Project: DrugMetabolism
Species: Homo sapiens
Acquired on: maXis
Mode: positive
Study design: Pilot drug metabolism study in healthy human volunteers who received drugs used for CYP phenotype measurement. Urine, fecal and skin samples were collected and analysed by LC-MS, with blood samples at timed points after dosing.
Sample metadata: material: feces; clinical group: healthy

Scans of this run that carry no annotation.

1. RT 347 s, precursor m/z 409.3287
> 409.3279; 100
> 407.3120; 37
> 407.1645; 3
> 394.4033; 9
> 327.0780; 4
> 307.0683; 6
> 235.1311; 4
> 179.1028; 4

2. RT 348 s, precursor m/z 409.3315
> 409.3293; 100
> 407.3178; 83
> 386.2530; 7
> 321.1646; 9
> 310.3312; 7
> 278.1437; 11
> 223.0672; 10
> 179.1073; 10
> 173.0657; 7
> 163.1378; 8

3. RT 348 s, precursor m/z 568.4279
> 568.4287; 100
> 476.3652; 16
> 430.3271; 6
> 338.2608; 13
> 209.1317; 7
> 197.1313; 9
> 185.1304; 5
> 147.1151; 7
> 133.0976; 8
> 119.0833; 9

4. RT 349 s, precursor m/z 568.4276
> 568.4276; 100
> 477.3658; 10
> 476.3634; 25
> 430.3257; 8
> 338.2601; 13
> 211.1472; 7
> 175.1488; 7
> 171.1155; 7
> 147.1147; 7
> 135.1143; 7

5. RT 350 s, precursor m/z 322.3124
> 322.3106; 100
> 275.2755; 7
> 252.9873; 8
> 221.1490; 8
> 210.0541; 7
> 159.1153; 7
> 155.1104; 7
> 139.9827; 6
> 135.9637; 7
> 87.0387; 8

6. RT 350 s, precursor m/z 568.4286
> 568.4299; 100
> 477.3730; 17
> 476.3644; 30
> 430.3166; 7
> 283.2064; 7
> 197.1294; 14
> 175.1505; 9
> 159.1152; 8
> 133.0983; 9
> 119.0807; 8

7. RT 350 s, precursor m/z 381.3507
> 381.3545; 100
> 379.2779; 10
> 338.3436; 12
> 249.1142; 10
> 182.9974; 10
> 175.1392; 11
> 173.1276; 11
> 159.1138; 13
> 145.0984; 20
> 133.0987; 17

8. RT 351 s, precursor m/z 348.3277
> 348.3275; 100
> 291.1034; 3
> 278.1200; 3
> 258.9974; 3
> 251.1349; 3
> 244.8527; 3
> 236.2065; 3
> 177.0882; 3
> 154.1116; 3
> 138.0895; 4

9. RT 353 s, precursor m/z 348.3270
> 348.3244; 100
> 305.1116; 2
> 293.2142; 2
> 282.8683; 3
> 237.1347; 2
> 235.1788; 3
> 218.9158; 2
> 135.0800; 2
> 127.1092; 2
> 113.0534; 3

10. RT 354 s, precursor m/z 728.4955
> 728.4980; 100
> 726.8094; 5
> 725.5680; 5
> 725.4602; 7
> 724.9698; 5
> 433.2970; 5
> 432.3068; 5
> 338.1116; 6
> 337.1050; 35
> 233.1691; 6

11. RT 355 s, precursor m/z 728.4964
> 728.4991; 100
> 725.5665; 5
> 724.5454; 4
> 563.3550; 3
> 414.2976; 25
> 338.1133; 5
> 337.1057; 5
> 273.1871; 7
> 232.1617; 4
> 186.1196; 5

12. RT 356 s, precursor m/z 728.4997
> 728.4979; 100
> 726.5263; 3
> 725.5345; 6
> 724.9631; 3
> 415.3079; 4
> 414.6532; 4
> 414.3002; 21
> 339.2613; 3
> 337.1087; 5
> 215.1421; 3

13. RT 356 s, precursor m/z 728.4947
> 728.4976; 100
> 726.5169; 5
> 725.5005; 7
> 724.5358; 7
> 432.3127; 5
> 414.3036; 13
> 389.2415; 4
> 273.1848; 7
> 235.1629; 6
> 157.0957; 4

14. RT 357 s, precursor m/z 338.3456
> 338.3411; 100
> 322.3204; 8
> 303.3052; 13
> 276.8704; 9
> 226.2183; 11
> 135.1121; 9
> 122.1024; 9
> 121.1016; 10
> 111.1193; 8
> 97.0938; 11

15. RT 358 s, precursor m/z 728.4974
> 728.4988; 100
> 726.5242; 5
> 726.2210; 5
> 712.5384; 5
> 415.3065; 12
> 414.3005; 26
> 339.2678; 11
> 299.2627; 5
> 215.1819; 7
> 212.1369; 6

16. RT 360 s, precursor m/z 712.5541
> 709.5237; 17
> 432.3317; 12
> 419.2930; 11
> 416.3012; 17
> 415.3041; 31
> 414.3001; 100
> 339.2652; 14
> 337.0957; 12
> 279.0957; 11
> 183.1159; 12

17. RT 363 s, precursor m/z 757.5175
> 757.5172; 100
> 755.5573; 7
> 755.0244; 3
> 717.5116; 3
> 302.2057; 2
> 291.1889; 3
> 234.1769; 3
> 215.1459; 4
> 157.1002; 5
> 108.0818; 3

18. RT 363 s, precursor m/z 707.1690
> 707.1687; 100
> 446.1237; 6
> 431.0933; 8
> 373.0974; 9
> 372.1012; 9
> 371.1022; 14
> 357.2768; 6
> 357.0711; 10
> 356.0720; 6
> 299.0565; 6

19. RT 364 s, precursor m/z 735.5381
> 299.2585; 41
> 291.2170; 33
> 233.1748; 100
> 204.1533; 28
> 175.1325; 59
> 166.1252; 22
> 157.1194; 17
> 137.1035; 63
> 117.0879; 35
> 108.0820; 18

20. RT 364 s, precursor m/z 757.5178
> 757.5192; 100
> 755.5424; 15
> 755.0588; 4
> 754.5494; 4
> 727.7964; 4
> 621.4232; 4
> 337.1030; 3
> 204.1549; 4
> 186.1234; 3
> 175.1320; 4

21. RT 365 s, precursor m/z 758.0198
> 758.0188; 100
> 756.5081; 35
> 756.2866; 5
> 755.5583; 11
> 755.0535; 5
> 747.0327; 6
> 591.4578; 5
> 505.3361; 6
> 337.1114; 7
> 117.0886; 9

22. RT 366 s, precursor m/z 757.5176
> 757.5190; 100
> 755.5743; 6
> 755.0446; 6
> 752.4308; 5
> 735.9548; 4
> 668.3027; 4
> 658.3940; 4
> 621.4067; 6
> 337.1042; 5
> 87.0439; 4

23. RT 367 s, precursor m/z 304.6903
> 294.1858; 40
> 293.6848; 100
> 293.1775; 61
> 282.1371; 63
> 280.9018; 94
> 236.9092; 63
> 171.9799; 42
> 141.9802; 60
> 109.0961; 42
> 81.0287; 43

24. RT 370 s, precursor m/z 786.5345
> 786.5371; 100
> 784.5970; 32
> 783.5942; 72
> 782.6203; 16
> 782.5762; 17
> 632.2811; 18
> 622.4052; 22
> 365.1374; 24
> 313.1918; 18
> 251.1881; 15

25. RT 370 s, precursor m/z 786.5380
> 786.5392; 100
> 784.8702; 8
> 784.6061; 11
> 784.5384; 10
> 784.1865; 5
> 783.8596; 6
> 783.5828; 14
> 783.5263; 9
> 680.4740; 5
> 365.1360; 6

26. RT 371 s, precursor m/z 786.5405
> 786.5371; 100
> 784.8866; 5
> 784.5644; 14
> 784.0488; 8
> 783.8597; 8
> 783.5765; 12
> 783.5179; 6
> 479.1220; 4
> 365.1373; 6
> 302.2063; 5

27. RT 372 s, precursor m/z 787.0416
> 787.0377; 100
> 784.5611; 14
> 784.0722; 6
> 783.8660; 9
> 783.5966; 11
> 783.5327; 7
> 389.2641; 4
> 337.1035; 6
> 117.0886; 7
> 115.0701; 4

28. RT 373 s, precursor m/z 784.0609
> 784.0544; 57
> 781.5226; 91
> 694.5112; 48
> 621.4207; 60
> 422.1531; 52
> 283.1732; 72
> 271.2108; 52
> 196.1510; 55
> 186.1246; 100
> 159.1352; 58

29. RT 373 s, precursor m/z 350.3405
> 350.3393; 100
> 348.1792; 5
> 348.1397; 10
> 335.2226; 7
> 327.8730; 6
> 242.0474; 5
> 239.2431; 5
> 151.1110; 6
> 134.9949; 8
> 109.0981; 6

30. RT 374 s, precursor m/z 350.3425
> 350.3425; 100
> 338.2008; 8
> 333.0787; 10
> 312.0371; 7
> 292.1785; 7
> 280.1425; 6
> 254.0750; 7
> 203.0174; 7
> 194.1094; 10
> 183.1614; 6

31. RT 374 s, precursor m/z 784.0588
> 784.0543; 100
> 563.3842; 65
> 439.3018; 53
> 368.7108; 60
> 337.1042; 56
> 300.2270; 58
> 293.2176; 56
> 272.1703; 68
> 215.1401; 75
> 99.0784; 61

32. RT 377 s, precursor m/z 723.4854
> 686.4419; 11
> 685.4284; 48
> 665.4632; 9
> 664.4480; 50
> 663.4523; 100
> 608.3934; 34
> 607.3968; 29
> 551.3264; 21
> 495.2660; 12
> 439.2116; 8

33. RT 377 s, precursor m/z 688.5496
> 686.4320; 74
> 686.3858; 11
> 685.5104; 25
> 685.4360; 100
> 526.5128; 16
> 508.5041; 13
> 415.3198; 12
> 414.3030; 30
> 337.1158; 14
> 212.1350; 9

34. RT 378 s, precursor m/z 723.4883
> 685.4307; 36
> 665.4606; 19
> 664.4568; 43
> 663.4543; 100
> 608.3996; 25
> 607.3879; 43
> 552.3349; 12
> 551.3277; 27
> 495.2657; 33
> 439.2042; 15

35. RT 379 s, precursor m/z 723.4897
> 685.4346; 29
> 665.4616; 13
> 664.4556; 57
> 663.4549; 100
> 608.3935; 19
> 607.3909; 59
> 552.3331; 12
> 551.3279; 38
> 495.2654; 20
> 439.2077; 10

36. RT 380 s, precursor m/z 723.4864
> 686.4391; 7
> 685.4380; 21
> 665.4614; 14
> 664.4547; 49
> 663.4549; 100
> 608.3964; 12
> 607.3906; 30
> 552.3312; 8
> 551.3304; 18
> 495.2681; 13

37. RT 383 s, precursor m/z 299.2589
> 299.2547; 90
> 275.0728; 76
> 272.1813; 65
> 256.0508; 69
> 245.1910; 76
> 239.1454; 65
> 231.1695; 65
> 183.1341; 100
> 97.1038; 69
> 95.0848; 79

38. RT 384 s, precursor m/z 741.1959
> 504.1077; 35
> 503.1080; 62
> 429.0858; 61
> 415.0331; 28
> 359.0263; 45
> 300.0625; 37
> 299.0614; 100
> 281.0520; 26
> 239.0939; 36
> 225.0397; 24

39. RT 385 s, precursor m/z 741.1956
> 505.1058; 21
> 504.1057; 34
> 503.1069; 61
> 429.0885; 53
> 359.0298; 25
> 355.0731; 26
> 300.0603; 26
> 299.0619; 100
> 239.0939; 18
> 225.0421; 17

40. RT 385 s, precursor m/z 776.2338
> 503.1119; 21
> 446.1202; 30
> 445.1163; 43
> 373.0992; 20
> 372.1056; 34
> 371.1036; 100
> 356.0757; 42
> 355.0698; 81
> 299.0638; 47
> 223.0638; 30

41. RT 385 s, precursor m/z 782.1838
> 782.1931; 100
> 447.1205; 42
> 374.1035; 26
> 373.1024; 30
> 372.1020; 21
> 371.1010; 23
> 357.0671; 43
> 356.0743; 22
> 355.0691; 28
> 299.0610; 26

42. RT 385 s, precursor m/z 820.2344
> 816.5543; 63
> 816.0623; 73
> 445.1254; 37
> 430.0878; 36
> 429.0862; 50
> 371.1002; 93
> 359.0267; 33
> 355.0721; 100
> 299.0581; 39
> 223.0617; 52

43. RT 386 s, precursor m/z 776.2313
> 446.1230; 38
> 445.1162; 42
> 373.1000; 37
> 372.1064; 41
> 371.1016; 100
> 356.0772; 46
> 355.0755; 59
> 299.0599; 62
> 225.0381; 39
> 223.0641; 40

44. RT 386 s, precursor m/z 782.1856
> 782.1817; 100
> 719.5067; 13
> 445.1201; 25
> 432.0854; 15
> 373.1008; 26
> 371.1035; 41
> 357.0684; 16
> 299.0743; 19
> 223.0635; 16
> 117.0864; 14

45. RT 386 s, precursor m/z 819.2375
> 816.5607; 53
> 816.0622; 75
> 815.5536; 100
> 445.1239; 39
> 429.0874; 59
> 372.1011; 52
> 371.1024; 56
> 359.0304; 30
> 355.0744; 26
> 299.0655; 34

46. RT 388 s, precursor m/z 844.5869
> 844.5827; 100
> 842.5964; 9
> 842.0855; 9
> 841.6343; 12
> 805.3746; 12
> 692.3636; 11
> 612.9022; 12
> 447.2904; 10
> 187.0927; 9
> 108.0863; 9

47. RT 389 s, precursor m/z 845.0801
> 845.0801; 100
> 843.5756; 10
> 842.1032; 12
> 807.0812; 4
> 760.5226; 5
> 590.5021; 5
> 389.7767; 5
> 193.1159; 5
> 175.1283; 4
> 87.0385; 5

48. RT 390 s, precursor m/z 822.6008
> 291.2173; 52
> 262.2023; 29
> 233.1750; 48
> 204.1531; 59
> 175.1318; 100
> 159.1363; 41
> 157.1201; 32
> 117.0883; 57
> 115.0728; 29
> 108.0825; 50

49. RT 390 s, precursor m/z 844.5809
> 844.5832; 100
> 842.0997; 10
> 841.6074; 4
> 840.6381; 3
> 830.1635; 3
> 783.3154; 4
> 545.3837; 3
> 307.2595; 3
> 302.7161; 3
> 186.1157; 3

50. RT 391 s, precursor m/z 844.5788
> 844.5806; 100
> 842.6056; 4
> 842.1013; 8
> 841.0782; 3
> 737.5121; 3
> 680.4972; 3
> 679.4657; 3
> 302.2037; 3
> 175.1369; 3
> 169.0726; 3

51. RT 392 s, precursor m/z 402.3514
> 402.3499; 100
> 391.1942; 4
> 388.0001; 6
> 379.0042; 4
> 378.0084; 14
> 367.9998; 10
> 137.0525; 8
> 136.0466; 7
> 117.9574; 7
> 83.0160; 4

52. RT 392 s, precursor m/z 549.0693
> 533.4078; 41
> 503.9874; 44
> 313.2869; 41
> 175.1326; 77
> 166.1252; 54
> 166.0708; 37
> 157.1249; 35
> 117.0870; 100
> 89.0546; 38
> 87.0392; 85

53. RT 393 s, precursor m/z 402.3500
> 402.3486; 100
> 387.0020; 18
> 378.0068; 32
> 376.9965; 10
> 352.6790; 10
> 267.2748; 11
> 207.1102; 9
> 178.0916; 8
> 138.0609; 8
> 137.0575; 10

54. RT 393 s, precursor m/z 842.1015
> 842.1020; 100
> 839.6189; 59
> 793.9652; 52
> 679.4641; 45
> 563.3757; 59
> 341.4097; 42
> 224.1736; 61
> 206.1389; 71
> 175.1322; 42
> 117.0764; 46

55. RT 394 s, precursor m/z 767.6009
> 767.6010; 100
> 765.5784; 15
> 764.6146; 11
> 764.5332; 10
> 486.2333; 9
> 305.0910; 9
> 289.1351; 8
> 175.1286; 8
> 161.9688; 9
> 139.0708; 10

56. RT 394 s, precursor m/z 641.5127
> 641.5151; 69
> 623.5103; 53
> 399.2857; 67
> 330.2630; 55
> 312.2540; 40
> 295.2463; 42
> 294.2416; 100
> 266.2488; 32
> 237.2202; 86
> 106.0460; 40

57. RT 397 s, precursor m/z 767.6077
> 767.6005; 100
> 765.5776; 22
> 765.4980; 12
> 764.3410; 9
> 416.9937; 11
> 355.2569; 10
> 290.7296; 8
> 281.1088; 9
> 215.0594; 8
> 196.9667; 8

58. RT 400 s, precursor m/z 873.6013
> 873.6005; 100
> 871.6420; 10
> 871.1205; 13
> 492.9597; 7
> 447.3217; 10
> 429.0905; 8
> 415.0429; 6
> 325.2089; 8
> 275.2355; 6
> 272.1768; 9

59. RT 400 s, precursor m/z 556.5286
> 556.5361; 100
> 539.5109; 47
> 538.5220; 73
> 521.5235; 10
> 520.5159; 34
> 490.8121; 13
> 270.2771; 16
> 252.2719; 26
> 248.0406; 11
> 169.0849; 12

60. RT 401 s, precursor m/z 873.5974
> 873.5969; 100
> 871.6231; 9
> 863.1197; 7
> 738.2880; 7
> 447.3032; 8
> 389.2672; 6
> 302.2072; 7
> 261.1293; 6
> 215.1353; 6
> 200.1221; 6
